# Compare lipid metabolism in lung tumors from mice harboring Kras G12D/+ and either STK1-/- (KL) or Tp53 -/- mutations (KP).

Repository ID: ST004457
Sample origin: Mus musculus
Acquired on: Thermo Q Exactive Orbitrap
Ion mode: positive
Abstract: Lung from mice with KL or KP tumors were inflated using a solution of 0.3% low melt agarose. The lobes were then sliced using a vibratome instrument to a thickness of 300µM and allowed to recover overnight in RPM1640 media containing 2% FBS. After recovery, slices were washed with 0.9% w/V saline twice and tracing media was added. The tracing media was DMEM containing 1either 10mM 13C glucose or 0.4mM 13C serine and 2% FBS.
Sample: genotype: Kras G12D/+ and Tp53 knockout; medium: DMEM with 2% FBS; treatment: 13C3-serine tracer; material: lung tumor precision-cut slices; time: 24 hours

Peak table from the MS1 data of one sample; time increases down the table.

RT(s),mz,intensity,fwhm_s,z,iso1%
805,860.805,1.3e6,9,-,-
805,824.614,6.9e6,7,1,55
805,837.671,5.2e6,12,-,-
805,848.650,2.9e6,8,1,70
805,688.578,8.4e5,11,-,-
806,756.590,5.2e6,13,1,55
806,787.605,1.6e6,16,-,-
806,832.664,9.9e5,5,-,-
806,861.810,7.8e5,6,-,-
806,794.571,7.3e5,30,-,-
807,626.635,1.8e6,9,-,-
807,707.541,1.1e6,40,-,-
807,792.567,1.0e6,43,-,-
807,888.646,7.6e5,8,-,-
807,649.622,1.1e6,6,1,52
808,806.607,4.8e6,7,1,56
808,608.624,1.5e6,5,-,-
808,957.859,1.2e6,15,-,-
808,648.556,1.1e6,4,-,-
808,759.608,9.7e5,8,-,-
808,555.516,9.2e5,5,-,-
808,1630.327,8.1e5,7,-,-
808,755.578,6.6e5,11,-,-
809,774.600,7.0e6,8,1,61
809,782.606,6.1e6,9,-,-
809,607.469,3.4e6,4,-,-
809,611.560,1.5e6,4,-,-
809,868.725,1.3e6,5,1,62
809,975.810,1.2e6,3,-,-
809,725.531,1.1e6,30,-,-
809,646.598,1.0e6,5,-,-
809,837.547,1.0e6,23,-,-
809,956.859,7.5e5,35,-,-
809,1160.002,4.0e6,4,1,75
809,920.708,2.8e6,17,1,70
809,1156.050,7.2e5,3,-,-
809,660.614,6.9e5,4,-,-
810,917.700,2.0e6,16,-,-
810,651.553,1.0e6,5,-,-
810,589.518,1.0e6,7,-,-
810,723.684,9.6e5,30,-,-
810,578.513,8.2e5,8,-,-
810,598.540,7.5e5,6,-,-
810,1629.323,6.6e5,6,-,-
810,825.655,5.6e6,7,-,-
810,527.503,2.9e6,5,1,42
810,758.606,1.8e6,9,-,-
810,608.473,1.3e6,5,-,-
810,859.681,8.1e5,6,-,-
810,646.548,8.0e5,8,-,-
810,590.522,6.6e5,5,-,-
811,509.492,3.8e6,6,1,35
811,818.684,2.0e6,6,-,-
811,733.557,2.0e6,38,-,-
811,819.688,1.8e6,5,1,34
811,624.555,1.7e6,7,1,61
811,544.530,1.5e6,5,1,42
811,549.487,1.3e6,7,1,37
811,806.569,9.0e5,39,-,-
811,600.520,6.9e5,6,-,-
811,798.655,6.4e5,4,-,-
811,624.628,9.3e5,7,-,-
811,914.852,8.7e5,26,-,-
811,625.631,8.5e5,6,-,-
811,850.630,7.5e5,10,-,-
811,1654.384,6.4e5,6,-,-
811,762.636,6.3e5,6,-,-
811,882.752,6.2e5,12,-,-
812,903.732,1.6e6,17,-,-
812,819.658,1.0e6,8,-,-
812,905.738,5.0e6,15,1,35
812,725.396,4.4e6,5,1,41
812,712.587,1.9e6,11,1,45
812,744.590,1.5e6,9,-,-
812,642.579,1.2e6,7,-,-
812,797.652,9.7e5,6,-,-
812,531.462,7.3e5,24,-,-
812,858.678,7.1e5,6,-,-
813,878.664,7.0e5,22,-,-
813,956.739,8.9e5,5,1,62
814,668.655,2.9e6,5,1,55
814,722.680,1.8e6,25,-,-
814,794.643,1.2e6,14,1,69
814,958.862,9.9e5,14,-,-
814,1050.773,9.1e5,6,1,90
814,972.800,1.9e6,13,-,-
814,877.663,1.2e6,18,-,-
814,941.802,1.1e6,14,1,71
814,929.791,1.1e6,12,-,-
814,852.690,9.7e5,6,1,54
814,643.582,8.8e5,8,-,-
814,1652.376,7.7e5,7,-,-
814,938.793,7.1e5,12,1,78
814,784.584,6.3e5,30,-,-
815,861.681,4.6e6,8,1,63
815,650.644,1.8e6,6,-,-
815,579.582,1.2e6,4,-,-
815,652.651,1.1e6,4,-,-
815,834.679,8.7e5,6,-,-
815,915.856,6.5e5,26,-,-
815,800.616,7.4e6,8,1,54
815,850.668,3.2e6,10,1,72
816,861.764,4.3e6,18,-,-
816,848.614,1.8e6,7,1,72
816,651.647,1.3e6,7,-,-
816,906.803,7.6e5,12,-,-
816,833.710,7.0e6,8,1,54
816,615.566,1.2e6,6,-,-
816,568.529,1.2e6,7,-,-
816,863.771,8.6e5,15,-,-
816,930.793,7.1e5,11,-,-
817,863.688,8.8e5,7,-,-
817,600.506,6.2e5,6,-,-
817,901.725,6.5e6,20,1,67
817,595.529,5.8e6,6,1,38
817,856.723,3.6e6,6,1,62
817,647.500,2.5e6,5,1,44
817,820.663,9.0e5,6,-,-
817,618.618,8.2e5,4,-,-
818,617.511,5.6e6,6,1,39
818,597.601,4.0e6,6,-,-
818,598.604,3.7e6,5,1,30
818,780.671,3.4e6,6,1,58
818,859.726,3.1e6,6,-,-
818,890.663,2.7e6,6,-,-
818,827.672,2.0e6,8,1,21
818,1549.337,1.1e6,5,-,-
818,1547.331,9.3e5,5,-,-
818,632.615,8.7e5,6,-,-
818,1026.773,7.8e5,4,-,-
818,861.732,6.4e5,7,-,-
818,1263.119,6.3e5,3,1,115
818,596.597,5.8e6,5,-,-
818,784.621,8.3e5,15,-,-
818,907.806,7.5e5,19,-,-
818,726.543,6.6e5,29,-,-
818,773.653,6.4e5,4,-,-
819,1314.201,3.0e6,5,1,79
820,1292.219,4.4e6,5,1,98
820,670.601,2.9e6,5,1,18
820,684.568,2.5e6,5,1,57
820,793.697,2.4e6,8,1,27
820,859.757,2.4e6,18,-,-
820,705.661,2.1e6,6,1,50
820,876.659,1.7e6,26,-,-
820,824.696,1.2e6,8,-,-
820,1550.344,1.1e6,7,1,98
820,759.637,1.1e6,7,-,-
820,1548.335,1.0e6,6,-,-
820,904.794,8.0e5,15,-,-
820,619.518,6.4e5,5,-,-
820,826.668,3.3e6,12,-,-
820,610.592,3.0e6,6,1,56
820,874.631,2.4e6,6,-,-
820,645.545,2.2e6,5,-,-
820,891.667,1.6e6,6,-,-
820,1002.773,1.6e6,7,-,-
820,1526.349,7.8e5,5,-,-
820,1317.212,7.6e5,4,-,-
821,1076.789,1.5e6,6,1,62
821,764.522,6.6e5,9,-,-
821,640.623,4.4e6,6,1,43
821,862.768,2.2e6,19,-,-
821,860.729,1.8e6,7,-,-
821,864.645,1.1e6,13,-,-
821,905.797,7.6e5,9,-,-
822,570.545,2.1e6,9,1,48
822,875.635,1.2e6,6,-,-
822,1003.776,1.2e6,5,-,-
822,854.661,6.5e5,8,-,-
822,823.665,4.0e6,8,1,54
822,825.700,7.1e5,6,-,-
822,840.575,6.9e5,21,-,-
822,1630.388,6.5e5,6,1,118
823,692.530,8.1e5,6,-,-
823,1617.379,6.5e5,6,1,93
823,837.682,6.6e6,8,1,70
823,804.694,4.9e6,8,1,18
823,916.678,4.8e6,8,1,54
823,553.519,2.5e6,10,1,38
824,535.508,3.1e6,10,1,37
824,669.545,2.8e6,5,1,56
824,1052.789,1.2e6,6,-,-
824,762.528,8.2e5,40,-,-
824,865.649,7.1e5,13,-,-
824,626.535,6.6e5,4,-,-
824,623.501,4.9e6,6,1,44
824,622.613,4.4e6,6,1,63
824,651.534,2.3e6,7,1,46
824,691.526,1.8e6,6,-,-
824,740.522,1.8e6,6,1,49
824,794.605,9.1e5,7,-,-
825,858.754,4.0e6,20,-,-
825,585.524,3.2e6,5,-,-
825,609.524,3.1e6,5,1,51
825,668.561,3.0e6,6,1,57
825,590.587,2.8e6,4,1,48
825,608.597,2.4e6,5,1,55
825,914.722,2.0e6,9,1,67
825,918.683,7.3e5,6,-,-
